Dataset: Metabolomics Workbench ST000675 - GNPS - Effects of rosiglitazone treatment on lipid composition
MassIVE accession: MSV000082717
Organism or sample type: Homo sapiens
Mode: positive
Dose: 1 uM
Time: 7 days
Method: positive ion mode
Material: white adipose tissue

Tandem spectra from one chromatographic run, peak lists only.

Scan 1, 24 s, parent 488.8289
112.895 / 57; 114.892 / 25; 262.754 / 13; 264.747 / 17; 264.769 / 4; 292.882 / 100; 308.854 / 14; 336.687 / 19; 338.700 / 24; 340.679 / 10; 390.858 / 15; 428.701 / 5; 431.093 / 11; 488.834 / 83

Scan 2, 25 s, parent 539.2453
112.900 / 4; 136.940 / 8; 218.943 / 14; 234.912 / 14; 440.916 / 24; 441.085 / 19; 441.120 / 19; 479.059 / 15; 539.246 / 100

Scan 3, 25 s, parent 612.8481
112.892 / 33; 114.897 / 27; 136.944 / 48; 138.940 / 22; 176.874 / 100; 218.950 / 9; 234.933 / 19; 316.909 / 11; 318.932 / 34; 332.896 / 69; 356.861 / 36; 416.702 / 13; 514.588 / 57; 514.828 / 28; 514.866 / 57; 552.518 / 59

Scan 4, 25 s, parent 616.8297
112.896 / 9; 136.945 / 4; 136.976 / 6; 176.878 / 17; 178.879 / 10; 260.767 / 6; 270.827 / 10; 332.815 / 7; 336.687 / 20; 368.861 / 5; 420.705 / 7; 453.227 / 8; 554.506 / 11; 556.606 / 22; 556.686 / 8; 572.809 / 9; 608.326 / 56; 616.832 / 100

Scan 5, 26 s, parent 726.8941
176.871 / 4; 176.885 / 9; 292.874 / 6; 332.894 / 6; 628.823 / 42; 718.381 / 18; 726.897 / 100

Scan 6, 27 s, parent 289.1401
94.931 / 18; 112.898 / 68; 114.887 / 20; 114.895 / 73; 133.065 / 11; 136.937 / 32; 138.942 / 32; 212.837 / 100; 212.852 / 13

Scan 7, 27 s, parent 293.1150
112.896 / 100; 136.943 / 11; 172.907 / 10; 194.977 / 5; 195.044 / 9

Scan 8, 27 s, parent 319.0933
94.930 / 3; 94.937 / 1; 112.897 / 3; 122.925 / 3; 136.940 / 21; 138.938 / 17; 176.875 / 1; 176.939 / 2; 218.944 / 6; 220.899 / 4; 220.942 / 11; 221.037 / 1; 234.915 / 7; 234.923 / 2; 236.910 / 6; 244.787 / 1; 274.906 / 5; 319.095 / 100

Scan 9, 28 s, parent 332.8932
112.895 / 3; 136.939 / 97; 176.878 / 7; 234.915 / 100

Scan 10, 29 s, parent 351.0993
112.901 / 2; 136.940 / 2; 252.912 / 8; 253.086 / 11; 269.009 / 3; 351.096 / 100

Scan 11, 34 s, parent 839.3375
425.137 / 27; 453.168 / 100; 839.338 / 16

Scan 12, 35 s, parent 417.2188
88.113 / 1; 91.054 / 1; 92.058 / 2; 117.074 / 2; 118.068 / 3; 119.086 / 48; 120.089 / 25; 121.091 / 8; 134.065 / 1; 135.080 / 2; 136.092 / 1; 417.220 / 100

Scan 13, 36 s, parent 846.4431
119.086 / 12; 135.081 / 3; 281.139 / 6; 295.117 / 2; 397.202 / 2; 415.212 / 100; 432.238 / 43; 846.442 / 19

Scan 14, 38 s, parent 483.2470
69.047 / 35; 119.086 / 12; 147.068 / 2; 281.145 / 10; 415.211 / 19; 483.247 / 100

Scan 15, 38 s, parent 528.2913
89.058 / 2; 112.893 / 4; 114.086 / 3; 119.085 / 24; 133.085 / 1; 135.081 / 9; 206.009 / 4; 260.012 / 14; 274.031 / 2; 334.054 / 3; 394.089 / 10; 415.208 / 100; 454.141 / 7; 454.173 / 80; 468.139 / 34; 528.289 / 23

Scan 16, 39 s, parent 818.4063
119.088 / 14; 135.078 / 9; 135.087 / 3; 267.131 / 3; 281.136 / 8; 387.182 / 10; 387.202 / 6; 403.129 / 2; 404.208 / 16; 404.230 / 2; 415.213 / 100; 432.240 / 63; 453.182 / 1; 454.172 / 4; 818.411 / 42

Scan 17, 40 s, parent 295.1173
85.029 / 10; 105.072 / 3; 133.065 / 45; 136.937 / 9; 295.114 / 100

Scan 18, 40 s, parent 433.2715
69.036 / 1; 91.056 / 2; 107.087 / 4; 108.090 / 2; 111.046 / 1; 119.086 / 43; 120.090 / 26; 129.056 / 2; 133.064 / 1; 135.081 / 18; 136.084 / 11; 147.065 / 2; 281.137 / 5; 282.143 / 8; 296.120 / 1; 398.205 / 3; 415.213 / 3; 416.215 / 100

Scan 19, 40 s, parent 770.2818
355.085 / 5; 453.171 / 35; 454.171 / 39; 454.186 / 7; 455.166 / 99; 456.173 / 100; 710.111 / 9

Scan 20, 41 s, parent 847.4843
119.086 / 17; 120.090 / 5; 135.081 / 5; 136.083 / 1; 281.138 / 7; 282.142 / 4; 295.120 / 2; 398.203 / 2; 415.212 / 100; 416.217 / 97; 432.238 / 42; 433.241 / 46; 460.261 / 1

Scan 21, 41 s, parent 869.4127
453.167 / 42; 454.171 / 56; 455.169 / 100

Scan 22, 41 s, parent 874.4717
119.087 / 8; 135.081 / 2; 281.145 / 4; 295.116 / 1; 415.214 / 50; 443.204 / 17; 460.269 / 100

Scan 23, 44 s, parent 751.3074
336.910 / 3; 337.100 / 39; 337.200 / 2; 337.222 / 1; 415.212 / 1; 437.192 / 100; 438.203 / 4; 453.165 / 31; 454.175 / 6; 455.148 / 2; 455.172 / 16; 689.068 / 4; 691.089 / 2; 691.111 / 2; 691.146 / 1; 751.313 / 16

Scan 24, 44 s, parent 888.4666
59.064 / 7; 339.086 / 1; 429.218 / 3; 437.189 / 9; 457.225 / 26; 473.266 / 74; 474.251 / 20; 474.277 / 100; 852.359 / 15; 852.392 / 19; 888.468 / 20

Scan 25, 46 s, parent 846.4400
119.087 / 10; 135.081 / 3; 281.140 / 6; 295.117 / 1; 397.202 / 2; 415.212 / 100; 432.239 / 24; 846.440 / 14

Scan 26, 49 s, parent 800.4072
119.087 / 9; 281.145 / 5; 281.164 / 3; 313.125 / 11; 369.183 / 51; 386.149 / 4; 386.189 / 4; 386.216 / 16; 386.256 / 3; 415.214 / 100; 432.240 / 32; 437.211 / 3; 460.267 / 5; 696.116 / 6; 738.207 / 3; 782.168 / 3; 783.417 / 4; 800.416 / 13

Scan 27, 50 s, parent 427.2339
59.063 / 11; 59.068 / 4; 101.117 / 1; 366.944 / 12; 427.235 / 100

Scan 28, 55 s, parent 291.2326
84.088 / 2; 98.100 / 1; 99.101 / 3; 100.043 / 2; 140.144 / 34; 141.146 / 53; 142.151 / 18; 159.033 / 3; 249.182 / 1; 291.234 / 100

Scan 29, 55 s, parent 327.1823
51.026 / 2; 80.975 / 16; 98.984 / 100; 152.063 / 50; 153.064 / 4; 153.072 / 8; 174.993 / 64; 215.023 / 28; 233.037 / 25; 250.996 / 31; 251.012 / 21; 251.048 / 23; 309.059 / 17; 327.184 / 23

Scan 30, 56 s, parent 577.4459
140.147 / 17; 163.125 / 1; 289.227 / 100; 381.116 / 3; 419.200 / 7; 457.190 / 6; 495.205 / 3; 495.222 / 10; 517.172 / 8; 577.441 / 8

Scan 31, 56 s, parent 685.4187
140.138 / 2; 140.148 / 2; 289.225 / 100; 341.026 / 7; 430.086 / 20; 437.196 / 8; 617.178 / 5

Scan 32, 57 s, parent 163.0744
77.041 / 44; 105.036 / 100; 145.060 / 3

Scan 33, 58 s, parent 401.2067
59.064 / 100; 88.113 / 19; 119.083 / 42; 133.070 / 12; 134.068 / 30; 134.079 / 4; 158.102 / 9; 159.119 / 23; 160.125 / 7; 170.106 / 5; 187.112 / 50; 188.114 / 46; 234.121 / 23; 234.136 / 11; 296.962 / 13; 338.969 / 20; 340.959 / 14; 341.088 / 7

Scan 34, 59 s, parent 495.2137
326.920 / 12; 435.161 / 4; 495.208 / 100

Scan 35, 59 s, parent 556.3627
100.114 / 3; 119.087 / 25; 261.112 / 9; 263.131 / 9; 496.153 / 3; 556.368 / 100

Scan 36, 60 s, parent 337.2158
131.077 / 11; 133.066 / 43; 159.123 / 12; 187.110 / 17; 201.046 / 22; 216.962 / 5; 254.163 / 5; 279.084 / 16; 337.215 / 100

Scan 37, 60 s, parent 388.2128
129.054 / 8; 133.068 / 8; 163.073 / 3; 303.233 / 12; 325.143 / 4; 328.073 / 12; 371.118 / 4; 371.196 / 13; 371.218 / 49; 371.316 / 13; 388.218 / 100

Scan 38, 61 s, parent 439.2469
91.057 / 5; 111.055 / 6; 119.085 / 100; 133.064 / 26; 151.079 / 4; 214.955 / 21; 256.890 / 6; 256.991 / 3; 258.960 / 6; 261.111 / 72; 263.137 / 12; 305.168 / 42; 338.133 / 13; 378.936 / 14; 439.247 / 99

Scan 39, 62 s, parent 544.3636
88.116 / 17; 544.366 / 100

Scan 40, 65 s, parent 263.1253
83.000 / 8; 85.028 / 11; 95.050 / 4; 101.011 / 8; 101.948 / 8; 104.995 / 19; 107.085 / 9; 111.044 / 4; 143.020 / 15; 143.054 / 15; 162.009 / 11; 203.111 / 24; 204.937 / 6; 263.126 / 100

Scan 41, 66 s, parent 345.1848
98.980 / 5; 131.085 / 51; 133.056 / 8; 153.069 / 6; 251.143 / 28; 327.173 / 9; 328.081 / 100; 345.189 / 79

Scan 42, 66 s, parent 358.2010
135.088 / 7; 135.095 / 9; 149.026 / 6; 149.062 / 1; 152.063 / 4; 165.068 / 4; 205.082 / 4; 215.027 / 1; 219.098 / 3; 229.038 / 7; 256.963 / 17; 313.142 / 12; 313.168 / 2; 341.094 / 100; 341.147 / 9; 341.183 / 3

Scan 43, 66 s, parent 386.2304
60.060 / 12; 74.097 / 28; 119.092 / 51; 135.081 / 41; 159.084 / 69; 172.083 / 15; 173.094 / 21; 173.137 / 56; 189.123 / 16; 201.125 / 61; 219.137 / 66; 313.122 / 21; 327.077 / 21; 341.094 / 36; 369.129 / 15; 369.199 / 100; 369.217 / 37; 386.228 / 75

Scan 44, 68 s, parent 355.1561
143.086 / 9; 165.052 / 21; 165.068 / 11; 171.079 / 16; 176.046 / 28; 188.088 / 15; 190.910 / 10; 191.066 / 11; 196.922 / 13; 199.072 / 53; 203.106 / 59; 234.921 / 18; 292.878 / 24; 294.889 / 8; 294.928 / 8; 310.966 / 17; 337.227 / 13; 355.161 / 100

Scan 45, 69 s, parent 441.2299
119.090 / 70; 214.873 / 19; 336.943 / 47; 380.927 / 100

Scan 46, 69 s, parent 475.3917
59.065 / 83; 59.073 / 17; 60.064 / 10; 60.072 / 25; 60.086 / 15; 119.089 / 100; 120.087 / 33; 135.073 / 12; 135.084 / 8; 234.896 / 10; 251.047 / 37; 262.116 / 16; 363.172 / 83; 381.309 / 46; 416.215 / 56; 417.321 / 20; 419.241 / 75; 440.244 / 42

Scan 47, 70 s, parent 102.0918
58.069 / 9; 58.085 / 2; 60.048 / 98; 60.084 / 16; 61.070 / 4; 74.097 / 6; 84.087 / 7; 102.094 / 100

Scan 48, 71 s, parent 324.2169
57.076 / 5; 149.022 / 75; 201.046 / 18; 205.083 / 36; 223.103 / 19; 237.151 / 19; 241.134 / 19; 279.095 / 65; 279.168 / 31; 307.115 / 11; 324.212 / 100

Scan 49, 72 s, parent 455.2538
59.063 / 41; 290.970 / 3; 392.943 / 5; 395.047 / 10; 455.249 / 100

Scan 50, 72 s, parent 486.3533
88.113 / 37; 119.078 / 2; 219.096 / 2; 441.233 / 12; 486.352 / 100

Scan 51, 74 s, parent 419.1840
298.955 / 1; 314.911 / 13; 357.043 / 3; 401.316 / 3; 419.178 / 100

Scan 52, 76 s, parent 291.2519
81.075 / 14; 89.063 / 7; 107.085 / 16; 133.064 / 100; 135.079 / 4; 159.111 / 19; 166.138 / 20; 228.170 / 23; 228.190 / 12; 232.179 / 12; 245.235 / 24; 249.108 / 6; 249.122 / 6; 273.220 / 74; 274.185 / 25

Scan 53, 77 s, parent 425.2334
99.051 / 3; 133.063 / 100; 135.080 / 23; 170.966 / 7; 172.984 / 24; 216.967 / 12; 233.119 / 42; 256.991 / 4; 259.001 / 9; 275.167 / 13; 291.157 / 73; 362.932 / 15; 425.234 / 81

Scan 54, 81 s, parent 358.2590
135.092 / 5; 145.097 / 6; 147.117 / 3; 151.068 / 3; 152.061 / 4; 165.063 / 5; 167.082 / 4; 191.107 / 3; 196.921 / 2; 205.086 / 2; 221.117 / 5; 228.091 / 3; 229.040 / 2; 256.961 / 10; 265.059 / 4; 309.207 / 21; 313.152 / 3; 341.094 / 100

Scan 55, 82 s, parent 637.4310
59.058 / 2; 59.065 / 5; 133.088 / 6; 177.118 / 1; 195.121 / 4; 283.190 / 3; 309.277 / 26; 574.255 / 2; 611.393 / 39; 619.913 / 32; 619.933 / 6; 628.908 / 5; 637.429 / 100

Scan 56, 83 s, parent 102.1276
58.068 / 7; 60.048 / 79; 60.083 / 9; 72.084 / 3; 74.100 / 7; 102.130 / 100

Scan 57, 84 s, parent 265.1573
57.078 / 2; 84.082 / 6; 103.008 / 4; 115.060 / 2; 131.085 / 17; 145.052 / 3; 159.083 / 48; 193.107 / 2; 204.978 / 4; 265.159 / 100

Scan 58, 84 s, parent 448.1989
177.034 / 11; 259.016 / 5; 268.166 / 9; 271.201 / 14; 319.055 / 20; 375.112 / 28; 431.177 / 100

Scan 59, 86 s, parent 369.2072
119.083 / 100; 201.127 / 16; 268.167 / 9

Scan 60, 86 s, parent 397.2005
95.051 / 12; 101.028 / 5; 133.064 / 9; 135.079 / 28; 207.108 / 22; 256.958 / 8; 263.126 / 45; 397.201 / 100

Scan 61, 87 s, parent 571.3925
89.065 / 8; 133.086 / 29; 309.279 / 49; 449.114 / 33; 511.105 / 4; 523.344 / 4; 545.372 / 27; 553.867 / 32; 553.885 / 56; 562.870 / 7; 571.397 / 100

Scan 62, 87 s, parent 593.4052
119.086 / 12; 119.095 / 8; 120.094 / 9; 133.066 / 7; 177.110 / 12; 265.258 / 6; 279.123 / 10; 309.280 / 44; 413.239 / 9; 435.256 / 5; 548.275 / 43; 548.294 / 15; 567.361 / 16; 567.391 / 23; 575.881 / 34; 584.872 / 6; 584.903 / 11; 593.406 / 100

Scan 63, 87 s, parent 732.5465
131.069 / 1; 133.083 / 5; 177.111 / 2; 265.165 / 1; 273.091 / 19; 441.267 / 2; 503.308 / 2; 547.336 / 17; 715.511 / 4; 715.536 / 2; 732.549 / 100

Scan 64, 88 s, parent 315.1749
91.055 / 20; 98.971 / 2; 115.052 / 27; 117.072 / 100; 128.950 / 3; 195.114 / 6; 315.176 / 54

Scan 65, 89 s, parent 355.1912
119.085 / 68; 129.075 / 95; 144.091 / 100; 196.921 / 58; 205.126 / 30; 251.054 / 33

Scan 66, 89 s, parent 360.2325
105.031 / 15; 105.047 / 4; 117.068 / 6; 163.076 / 59; 325.258 / 5; 343.108 / 22; 343.145 / 5; 343.158 / 3; 360.233 / 100

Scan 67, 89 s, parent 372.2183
98.984 / 2; 117.075 / 4; 119.085 / 9; 128.060 / 3; 129.073 / 5; 131.081 / 3; 131.086 / 3; 133.062 / 2; 142.077 / 4; 144.086 / 2; 144.094 / 7; 157.102 / 2; 159.117 / 100; 205.122 / 31; 327.023 / 4; 355.109 / 45; 355.187 / 15; 372.218 / 19

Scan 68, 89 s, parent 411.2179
59.060 / 6; 59.064 / 30; 59.070 / 4; 133.066 / 23; 135.078 / 23; 187.110 / 27; 260.944 / 32; 411.217 / 100

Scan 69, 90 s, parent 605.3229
59.063 / 3; 605.325 / 100

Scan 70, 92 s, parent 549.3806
88.114 / 7; 89.062 / 7; 95.057 / 2; 133.064 / 6; 133.083 / 8; 250.139 / 3; 283.172 / 10; 283.261 / 3; 309.280 / 55; 363.165 / 8; 371.237 / 12; 415.242 / 6; 429.118 / 6; 504.242 / 7; 523.349 / 64; 531.862 / 67; 540.879 / 23; 549.381 / 100

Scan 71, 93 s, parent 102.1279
57.073 / 1; 58.069 / 7; 58.088 / 1; 60.049 / 100; 60.085 / 11; 72.083 / 1; 74.101 / 6; 84.086 / 1; 102.130 / 83

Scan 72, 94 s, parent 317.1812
98.979 / 13; 115.059 / 6; 116.054 / 3; 117.071 / 23; 118.070 / 18; 166.047 / 14; 196.921 / 15; 197.044 / 15; 216.088 / 4; 233.140 / 4; 256.963 / 100; 317.180 / 10

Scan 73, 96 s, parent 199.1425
56.967 / 11; 57.934 / 11; 85.942 / 4; 98.961 / 48; 98.978 / 36; 116.953 / 34; 157.972 / 100

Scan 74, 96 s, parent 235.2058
57.070 / 38; 57.078 / 38; 179.105 / 100
